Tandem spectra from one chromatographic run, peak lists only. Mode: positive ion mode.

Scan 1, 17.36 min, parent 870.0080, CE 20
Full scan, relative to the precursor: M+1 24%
    515.008 = 100%
    268.998 = 72%
    433.007 = 61%
    597.011 = 39%
    679.012 = 35%
    516.009 = 25%
    500.993 = 22%
    843.021 = 21%
    761.024 = 16%

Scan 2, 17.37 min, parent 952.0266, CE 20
    515.009 = 100%
    433.003 = 54%
    597.010 = 41%
    268.999 = 39%
    679.017 = 35%
    761.022 = 34%
    843.021 = 25%
    516.015 = 24%

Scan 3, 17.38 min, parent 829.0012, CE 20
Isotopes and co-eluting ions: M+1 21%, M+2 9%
    515.009 = 100%
    433.005 = 74%
    500.990 = 62%
    829.001 = 60%
    268.997 = 56%
    664.996 = 34%
    418.990 = 26%
    597.010 = 20%
    679.015 = 19%
    582.995 = 19%
    351.001 = 16%
    516.013 = 12%
    747.003 = 12%
    502.001 = 10%
    666.004 = 9%
    254.983 = 9%
    434.007 = 8%
    186.994 = 8%

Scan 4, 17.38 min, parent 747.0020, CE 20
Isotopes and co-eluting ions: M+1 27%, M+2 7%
    433.004 = 100%
    268.997 = 97%
    515.009 = 64%
    500.991 = 55%
    582.995 = 55%
    418.988 = 40%
    747.002 = 33%
    597.010 = 32%
    665.000 = 21%
    351.001 = 20%
    254.982 = 18%
    434.006 = 11%
    583.996 = 11%
    186.995 = 10%
    679.016 = 8%
    501.997 = 6%
    270.000 = 6%
    516.008 = 6%
    598.019 = 5%
    336.984 = 5%
    104.992 = 5%

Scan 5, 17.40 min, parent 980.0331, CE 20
    515.010 = 100%
    433.005 = 59%
    268.997 = 51%
    679.017 = 45%
    843.022 = 35%
    597.014 = 33%
    761.022 = 30%

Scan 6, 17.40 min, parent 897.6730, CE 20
    515.008 = 100%
    433.005 = 64%
    268.997 = 47%
    597.008 = 31%
    679.017 = 28%
    843.019 = 27%
    761.014 = 19%

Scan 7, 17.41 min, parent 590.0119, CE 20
    268.998 = 100%
    433.005 = 36%
    186.995 = 32%
    515.009 = 32%
    104.992 = 22%
    500.993 = 16%
    254.983 = 14%
    418.990 = 13%
    351.001 = 11%
    270.002 = 7%
    582.996 = 5%
    434.006 = 4%

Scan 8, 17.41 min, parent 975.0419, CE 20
    515.007 = 100%
    433.005 = 85%
    268.997 = 60%
    679.014 = 52%
    597.011 = 48%
    843.023 = 38%
    761.013 = 33%
    516.010 = 24%

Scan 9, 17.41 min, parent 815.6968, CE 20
    515.009 = 100%
    268.997 = 72%
    433.006 = 64%
    597.010 = 29%
    679.022 = 26%
    418.991 = 16%
    516.011 = 16%
    500.994 = 16%
    351.000 = 16%
    761.019 = 15%

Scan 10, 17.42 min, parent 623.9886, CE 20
    268.997 = 100%
    433.006 = 44%
    515.007 = 30%
    186.995 = 30%
    254.982 = 24%
    104.992 = 22%
    418.987 = 21%
    500.995 = 17%
    351.002 = 17%

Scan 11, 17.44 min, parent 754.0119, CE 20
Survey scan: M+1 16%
    268.997 = 100%
    515.008 = 96%
    433.003 = 92%
    500.992 = 31%
    597.011 = 25%
    679.017 = 21%
    418.989 = 19%
    351.000 = 18%
    186.995 = 17%
    516.012 = 15%
    664.994 = 14%
    582.994 = 13%
    104.992 = 10%
    434.005 = 10%
    270.002 = 9%
    747.005 = 8%
    254.982 = 7%
    598.023 = 5%
    517.011 = 5%

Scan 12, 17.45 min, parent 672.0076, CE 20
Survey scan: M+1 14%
    268.998 = 100%
    433.005 = 60%
    515.008 = 47%
    186.995 = 23%
    500.992 = 21%
    418.988 = 15%
    351.001 = 15%
    104.993 = 13%
    254.982 = 13%
    597.011 = 10%
    664.995 = 9%
    516.013 = 9%
    270.000 = 7%
    434.008 = 6%
    582.998 = 5%

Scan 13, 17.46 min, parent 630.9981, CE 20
    268.998 = 100%
    433.005 = 47%
    515.008 = 38%
    186.995 = 29%
    500.992 = 24%
    418.989 = 17%
    104.993 = 17%
    254.984 = 16%
    597.012 = 12%
    351.002 = 11%
    434.009 = 7%
    270.001 = 7%
    582.995 = 7%

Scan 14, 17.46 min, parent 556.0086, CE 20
    268.998 = 100%
    186.995 = 51%
    104.992 = 37%
    433.005 = 36%
    515.008 = 31%
    351.001 = 8%
    270.001 = 6%
    434.007 = 5%

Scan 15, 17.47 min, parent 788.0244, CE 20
    515.008 = 100%
    268.998 = 91%
    433.005 = 74%
    500.991 = 29%
    679.013 = 23%
    597.012 = 21%
    761.017 = 19%
    516.012 = 16%
    351.003 = 15%
    186.995 = 14%
    418.989 = 12%
    582.994 = 11%
    434.011 = 9%
    104.994 = 9%

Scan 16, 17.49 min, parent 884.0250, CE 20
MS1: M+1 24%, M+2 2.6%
    515.007 = 100%
    433.004 = 60%
    597.011 = 37%
    679.014 = 34%
    268.998 = 32%
    761.018 = 24%
    843.018 = 23%
    516.010 = 15%
    350.999 = 8%
    598.013 = 7%
    762.017 = 7%
    844.024 = 7%
    680.022 = 6%
    434.006 = 6%

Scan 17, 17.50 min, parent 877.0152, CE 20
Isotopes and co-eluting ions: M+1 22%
    515.008 = 100%
    433.003 = 65%
    268.997 = 41%
    597.010 = 32%
    500.991 = 23%
    679.014 = 22%
    761.015 = 18%
    516.011 = 18%
    843.019 = 17%
    664.996 = 14%
    582.997 = 12%
    829.009 = 12%
    350.999 = 11%
    418.989 = 10%
    747.004 = 10%
    434.005 = 7%
    186.995 = 6%

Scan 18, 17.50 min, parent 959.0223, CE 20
    515.008 = 100%
    433.003 = 44%
    597.011 = 43%
    679.014 = 36%
    843.019 = 32%
    268.998 = 30%
    761.014 = 25%
    500.992 = 21%
    747.001 = 18%
    829.010 = 17%
    925.019 = 17%
    516.009 = 16%
    911.006 = 14%
    664.999 = 13%
    959.017 = 10%
    582.997 = 10%

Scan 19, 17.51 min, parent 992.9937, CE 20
    515.006 = 100%
    679.012 = 55%
    665.002 = 52%
    829.002 = 49%
    500.992 = 49%
    597.009 = 44%
    433.002 = 43%
    269.000 = 37%
    582.998 = 34%
    843.027 = 31%
    747.004 = 30%
    761.008 = 23%
    910.998 = 18%

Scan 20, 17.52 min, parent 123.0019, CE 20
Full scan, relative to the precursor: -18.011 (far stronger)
    81.031 = 100%

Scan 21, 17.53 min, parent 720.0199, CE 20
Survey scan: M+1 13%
    268.998 = 100%
    515.008 = 98%
    433.005 = 92%
    597.010 = 28%
    351.001 = 17%
    679.012 = 17%
    186.995 = 17%
    516.011 = 14%
    104.992 = 11%
    434.008 = 11%
    270.001 = 6%
    598.014 = 6%
    517.013 = 4%

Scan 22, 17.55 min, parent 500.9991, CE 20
    268.998 = 100%
    186.995 = 84%
    104.992 = 62%
    254.982 = 48%
    418.989 = 35%
    433.003 = 18%
    172.979 = 14%
    351.001 = 12%
    336.984 = 8%
    270.002 = 7%

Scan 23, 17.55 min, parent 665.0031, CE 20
    268.998 = 100%
    500.992 = 59%
    515.008 = 41%
    433.004 = 33%
    254.981 = 28%
    418.989 = 26%
    664.999 = 18%
    351.001 = 15%
    186.995 = 12%
    582.997 = 9%
    270.001 = 8%
    516.010 = 8%
    501.995 = 7%
    104.992 = 6%
    434.011 = 5%
    597.012 = 5%
    336.985 = 4%

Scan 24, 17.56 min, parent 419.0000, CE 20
    104.993 = 100%
    186.995 = 51%
    268.998 = 40%
    254.982 = 25%
    172.979 = 11%
    90.976 = 7%

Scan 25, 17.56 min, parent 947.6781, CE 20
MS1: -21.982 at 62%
    515.006 = 100%
    433.005 = 74%
    268.997 = 60%
    679.017 = 42%
    597.011 = 36%
    843.012 = 27%
    761.013 = 26%
    500.990 = 18%
    747.000 = 15%
    516.008 = 14%
    583.000 = 13%

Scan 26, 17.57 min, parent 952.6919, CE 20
    515.008 = 100%
    433.006 = 49%
    268.997 = 41%
    679.016 = 39%
    597.010 = 37%
    843.019 = 24%
    761.016 = 23%
    500.994 = 19%
    925.020 = 15%

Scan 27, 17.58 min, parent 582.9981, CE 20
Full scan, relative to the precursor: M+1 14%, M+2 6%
    268.998 = 100%
    186.995 = 35%
    254.982 = 35%
    418.990 = 32%
    433.005 = 30%
    500.992 = 28%
    104.992 = 20%
    515.009 = 13%
    351.000 = 6%
    270.001 = 6%
    582.994 = 5%
    172.979 = 5%
    434.009 = 5%
    419.993 = 4%
    501.998 = 4%

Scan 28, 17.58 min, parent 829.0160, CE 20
    515.008 = 100%
    433.006 = 61%
    500.992 = 55%
    268.997 = 36%
    664.999 = 31%
    418.988 = 28%
    679.012 = 18%
    597.013 = 16%
    582.992 = 13%
    351.002 = 12%
    516.012 = 11%
    747.004 = 9%
    434.007 = 8%
    501.997 = 7%
    761.018 = 6%
    186.994 = 6%

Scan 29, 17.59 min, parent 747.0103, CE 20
    268.998 = 100%
    433.006 = 84%
    515.008 = 55%
    500.992 = 48%
    582.995 = 46%
    418.989 = 42%
    747.002 = 33%
    597.010 = 31%
    664.999 = 28%
    254.982 = 24%
    351.002 = 20%
    186.995 = 14%
    434.007 = 11%
    583.996 = 10%
    679.012 = 9%
    516.015 = 7%
    501.996 = 6%
    270.002 = 5%
    598.017 = 5%
    104.993 = 5%
    336.985 = 5%

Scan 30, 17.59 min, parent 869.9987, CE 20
    515.007 = 100%
    433.005 = 63%
    268.997 = 62%
    597.010 = 31%
    761.016 = 27%
    679.011 = 27%
    516.014 = 25%
    500.994 = 18%
    843.018 = 17%
    351.003 = 16%
    583.000 = 12%
    186.996 = 11%
    747.006 = 10%

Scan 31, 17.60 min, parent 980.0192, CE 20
    515.010 = 100%
    433.005 = 67%
    268.998 = 62%
    679.016 = 56%
    597.012 = 48%
    843.022 = 44%
    761.016 = 30%
    500.998 = 21%

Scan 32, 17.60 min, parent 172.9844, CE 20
    104.993 = 100%
    90.977 = 82%

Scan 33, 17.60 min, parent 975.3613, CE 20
    515.007 = 100%
    433.004 = 58%
    679.009 = 49%
    597.012 = 36%
    843.018 = 34%
    268.997 = 31%
    761.019 = 25%
    516.007 = 16%

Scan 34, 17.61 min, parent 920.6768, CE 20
    515.007 = 100%
    433.004 = 58%
    597.011 = 49%
    679.012 = 38%
    761.016 = 36%
    843.019 = 27%
    268.997 = 25%
    516.008 = 13%
    500.989 = 8%
    598.017 = 7%
    351.001 = 6%
    664.996 = 6%
    680.019 = 6%
    762.021 = 5%
    829.004 = 5%
    844.025 = 5%
    746.997 = 5%
    434.010 = 5%

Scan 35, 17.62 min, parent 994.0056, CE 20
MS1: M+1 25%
    515.009 = 100%
    679.013 = 46%
    500.989 = 40%
    665.003 = 39%
    597.012 = 38%
    433.007 = 38%
    829.008 = 33%
    761.023 = 28%
    994.017 = 25%
    747.005 = 25%
    268.998 = 24%
    843.022 = 21%
    516.015 = 16%
    582.990 = 14%
    418.987 = 13%

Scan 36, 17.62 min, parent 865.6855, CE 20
    515.008 = 100%
    433.005 = 72%
    268.998 = 69%
    597.011 = 32%
    679.011 = 27%
    761.023 = 19%
    500.991 = 19%
    843.017 = 18%
    664.999 = 16%
    351.002 = 15%
    516.006 = 13%
    583.000 = 10%

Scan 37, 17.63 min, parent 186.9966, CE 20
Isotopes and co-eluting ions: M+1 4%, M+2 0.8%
    104.992 = 100%

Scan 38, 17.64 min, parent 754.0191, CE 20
    515.009 = 100%
    268.998 = 96%
    433.004 = 93%
    500.990 = 39%
    597.010 = 28%
    351.001 = 20%
    679.015 = 18%
    186.995 = 17%
    418.990 = 16%
    516.011 = 13%
    665.000 = 12%
    582.996 = 11%
    254.982 = 10%
    434.010 = 10%
    270.002 = 9%
    104.992 = 6%
    435.011 = 6%
    747.001 = 6%
    517.015 = 6%
    598.016 = 5%
    501.997 = 4%

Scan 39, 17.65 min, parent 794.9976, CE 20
    515.008 = 100%
    433.005 = 80%
    268.998 = 72%
    597.010 = 33%
    500.993 = 27%
    679.014 = 24%
    418.988 = 18%
    351.002 = 16%
    516.014 = 15%
    582.995 = 15%
    434.010 = 14%
    664.998 = 14%
    761.017 = 13%
    747.003 = 12%
    186.995 = 10%
    254.982 = 7%
    104.991 = 6%
    598.009 = 5%

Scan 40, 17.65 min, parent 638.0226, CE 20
    268.998 = 100%
    433.005 = 58%
    515.007 = 54%
    186.995 = 26%
    104.992 = 18%
    597.012 = 17%
    351.002 = 12%
    516.012 = 7%
    434.009 = 7%
    270.002 = 7%

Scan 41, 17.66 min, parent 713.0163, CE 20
    268.997 = 100%
    515.006 = 77%
    433.004 = 71%
    500.992 = 30%
    418.990 = 19%
    186.995 = 19%
    351.001 = 18%
    597.010 = 18%
    679.011 = 12%
    254.983 = 11%
    582.995 = 11%
    104.993 = 10%
    664.997 = 10%
    434.009 = 10%
    516.012 = 10%
    270.002 = 8%

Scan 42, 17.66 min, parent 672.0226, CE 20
    268.998 = 100%
    433.005 = 60%
    515.009 = 52%
    500.992 = 23%
    186.994 = 22%
    418.988 = 16%
    351.000 = 14%
    254.981 = 13%
    104.993 = 13%
    597.013 = 10%
    664.998 = 8%
    516.014 = 7%
    434.010 = 7%
    270.002 = 7%
    582.995 = 6%

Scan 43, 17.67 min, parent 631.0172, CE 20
    268.997 = 100%
    433.003 = 46%
    515.008 = 43%
    186.994 = 25%
    418.989 = 17%
    500.991 = 16%
    104.993 = 16%
    254.982 = 15%
    351.001 = 14%
    597.014 = 10%
    270.003 = 7%
    582.997 = 6%
    516.013 = 6%
    434.009 = 5%

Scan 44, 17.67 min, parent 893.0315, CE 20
    515.006 = 100%
    433.004 = 71%
    268.997 = 62%
    597.011 = 31%
    679.011 = 30%
    843.022 = 25%
    761.015 = 25%
    516.016 = 17%

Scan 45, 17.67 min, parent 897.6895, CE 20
    515.010 = 100%
    433.004 = 76%
    268.998 = 65%
    679.015 = 40%
    597.011 = 32%
    761.022 = 28%
    843.021 = 28%

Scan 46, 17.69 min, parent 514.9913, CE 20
    268.998 = 100%
    186.995 = 77%
    104.992 = 49%
    433.005 = 32%
    351.001 = 10%
    270.002 = 6%

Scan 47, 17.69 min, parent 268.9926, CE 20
    104.992 = 100%
    186.995 = 10%

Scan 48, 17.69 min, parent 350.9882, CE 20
    104.992 = 100%
    186.995 = 37%
    268.998 = 20%

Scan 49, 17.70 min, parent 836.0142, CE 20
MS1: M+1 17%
    515.008 = 100%
    433.005 = 67%
    268.998 = 55%
    597.009 = 29%
    500.992 = 26%
    679.013 = 24%
    665.000 = 13%
    418.991 = 12%
    351.002 = 12%
    761.018 = 11%
    516.013 = 11%
    829.005 = 10%
    746.999 = 9%
    582.994 = 9%
    434.008 = 8%
    680.015 = 6%
    186.995 = 6%
    104.993 = 5%
    517.013 = 5%
    254.980 = 4%
    598.017 = 4%
    502.000 = 4%

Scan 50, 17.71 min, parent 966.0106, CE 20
    515.008 = 100%
    433.006 = 49%
    679.013 = 41%
    597.010 = 41%
    843.018 = 36%
    268.997 = 27%
    761.012 = 26%
    516.012 = 18%
    925.019 = 18%
    680.013 = 10%
    844.026 = 9%
    926.022 = 8%
    598.014 = 8%

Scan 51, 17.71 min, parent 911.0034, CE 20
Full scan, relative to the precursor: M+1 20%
    515.008 = 100%
    433.006 = 61%
    911.011 = 54%
    597.013 = 41%
    268.998 = 39%
    582.997 = 36%
    746.998 = 35%
    500.992 = 33%
    664.999 = 28%
    679.013 = 23%
    418.994 = 23%
    829.006 = 22%
    761.013 = 19%
    516.013 = 14%

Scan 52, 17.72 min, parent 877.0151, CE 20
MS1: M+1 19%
    515.009 = 100%
    433.004 = 69%
    268.998 = 56%
    597.011 = 48%
    679.014 = 37%
    500.993 = 27%
    843.017 = 20%
    761.019 = 20%
    664.999 = 18%
    516.012 = 18%
    351.002 = 18%
    829.003 = 15%
    418.987 = 14%
    582.993 = 14%
    747.002 = 14%
    434.006 = 11%

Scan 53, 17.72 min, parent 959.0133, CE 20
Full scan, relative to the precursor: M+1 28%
    515.009 = 100%
    433.006 = 43%
    597.009 = 40%
    268.999 = 36%
    679.013 = 36%
    843.017 = 27%
    761.014 = 25%
    829.010 = 22%
    500.992 = 20%
    582.993 = 18%
    746.996 = 17%
    418.993 = 15%
    665.000 = 15%
    959.009 = 15%
    925.029 = 13%

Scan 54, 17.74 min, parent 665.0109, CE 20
    268.998 = 100%
    500.992 = 64%
    515.008 = 45%
    433.006 = 41%
    418.990 = 26%
    254.982 = 25%
    186.995 = 14%
    351.002 = 13%
    582.995 = 11%
    501.996 = 10%
    336.986 = 7%
    104.992 = 7%
    516.012 = 6%
    270.001 = 5%
    597.006 = 5%
    434.007 = 4%

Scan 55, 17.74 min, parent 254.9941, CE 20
    104.993 = 100%
    90.977 = 21%
    172.980 = 5%

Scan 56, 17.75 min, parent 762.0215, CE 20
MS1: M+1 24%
    433.005 = 100%
    515.008 = 95%
    268.998 = 87%
    597.011 = 60%
    679.015 = 22%
    351.001 = 18%
    516.011 = 13%
    186.995 = 10%
    434.007 = 10%
    598.017 = 9%
    762.019 = 7%
    104.992 = 6%
    270.000 = 5%
    680.014 = 5%

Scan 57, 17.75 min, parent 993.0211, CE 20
    515.008 = 100%
    993.007 = 64%
    679.015 = 47%
    500.992 = 38%
    664.997 = 38%
    433.004 = 30%
    597.011 = 30%
    829.000 = 29%
    747.001 = 25%
    761.017 = 21%
    268.998 = 20%
    582.993 = 20%
    843.022 = 18%

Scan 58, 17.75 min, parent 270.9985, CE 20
    104.992 = 100%
    186.995 = 10%

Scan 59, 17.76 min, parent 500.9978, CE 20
    268.998 = 100%
    186.995 = 73%
    104.993 = 64%
    254.982 = 45%
    418.990 = 27%
    433.007 = 20%
    172.979 = 10%
    351.003 = 9%
    336.986 = 7%
    187.999 = 4%
    270.002 = 4%

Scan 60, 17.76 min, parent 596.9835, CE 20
    268.998 = 100%
    433.005 = 40%
    186.995 = 33%
    515.008 = 30%
    104.992 = 15%
    270.001 = 6%
    351.001 = 6%
    434.010 = 4%

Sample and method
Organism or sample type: Homo sapiens
Instrument: Bruker Impact II QqTOF
Clinical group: decompensated NAFLD-related cirrhosis
Method: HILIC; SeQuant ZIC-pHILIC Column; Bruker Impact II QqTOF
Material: serum
Sample: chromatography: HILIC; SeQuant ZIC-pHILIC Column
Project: Cirrhosis-related metabolomics study
